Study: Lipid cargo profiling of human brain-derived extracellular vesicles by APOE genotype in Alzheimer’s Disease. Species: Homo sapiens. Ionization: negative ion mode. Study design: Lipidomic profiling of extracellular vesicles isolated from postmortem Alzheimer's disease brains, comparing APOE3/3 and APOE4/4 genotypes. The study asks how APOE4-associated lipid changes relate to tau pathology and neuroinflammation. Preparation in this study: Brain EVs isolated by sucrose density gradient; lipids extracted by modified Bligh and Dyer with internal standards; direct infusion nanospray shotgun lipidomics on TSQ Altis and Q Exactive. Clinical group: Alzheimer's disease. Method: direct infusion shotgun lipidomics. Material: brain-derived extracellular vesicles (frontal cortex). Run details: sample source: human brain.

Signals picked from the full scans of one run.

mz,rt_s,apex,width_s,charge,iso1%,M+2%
634.950,225,5.7e4,9,-,-,-
627.958,225,4.4e4,6,-,-,-
745.542,227,1.1e5,3,-,-,-
736.489,227,8.0e4,13,-,-,-
557.151,227,6.5e4,4,-,-,-
561.966,227,4.7e4,12,-,-,-
728.908,227,4.7e4,4,-,-,-
826.438,227,4.5e4,8,-,-,-
866.861,227,3.6e4,3,-,-,-
676.872,228,1.2e5,3,-,-,-
843.438,228,6.8e4,2,-,-,-
752.965,228,6.1e4,16,-,-,-
786.817,228,4.8e4,6,-,-,-
656.448,228,4.1e4,4,-,-,-
667.518,228,3.8e4,8,-,-,-
892.536,228,3.5e4,4,-,-,-
724.969,229,2.4e4,5,-,-,-
822.862,231,4.3e4,3,-,-,-
792.554,231,4.2e4,5,-,-,-
615.340,231,4.1e4,13,-,-,-
559.314,231,4.0e4,13,-,-,-
837.550,232,9.5e4,5,-,-,-
774.531,232,6.8e4,7,-,-,-
933.538,232,5.4e4,10,-,-,-
819.952,232,5.2e4,5,-,-,-
990.928,232,4.8e4,6,-,-,-
738.543,232,4.5e4,3,-,-,-
659.540,232,4.4e4,4,-,-,-
709.565,232,4.2e4,8,-,-,-
583.369,232,4.1e4,9,-,-,-
676.968,232,4.0e4,6,-,-,-
801.550,232,3.8e4,5,-,-,-
774.949,232,3.4e4,4,-,-,-
827.522,233,3.2e4,3,-,-,-
580.327,233,3.1e4,6,-,-,-
719.453,235,4.1e4,9,-,-,-
845.650,236,1.0e5,10,-,-,-
758.938,236,9.4e4,7,-,-,-
629.493,236,9.1e4,5,-,-,-
716.525,236,9.0e4,5,-,-,-
708.940,236,7.3e4,5,-,-,-
620.947,236,7.2e4,6,-,-,-
588.958,236,6.5e4,5,-,-,-
888.672,236,6.2e4,5,-,-,-
971.946,236,6.1e4,7,-,-,-
802.608,236,5.4e4,7,-,-,-
656.577,236,5.3e4,5,-,-,-
696.609,236,5.1e4,3,-,-,-
587.974,236,5.1e4,7,-,-,-
739.510,236,4.9e4,6,-,-,-
713.998,236,4.8e4,4,-,-,-
591.420,236,4.6e4,7,-,-,-
733.522,236,4.3e4,4,-,-,-
784.102,236,7.2e4,13,-,-,-
659.552,236,6.6e4,8,-,-,-
858.662,236,6.1e4,8,-,-,-
842.594,236,5.4e4,9,-,-,-
558.983,236,4.3e4,7,-,-,-
985.832,236,4.2e4,10,-,-,-
793.537,236,4.1e4,5,-,-,-
951.982,238,6.0e4,11,-,-,-
601.537,238,5.0e4,4,-,-,-
776.562,238,7.4e4,9,-,-,-
693.473,238,5.9e4,18,-,-,-
904.658,238,5.2e4,13,-,-,-
701.534,239,5.2e4,7,-,-,-
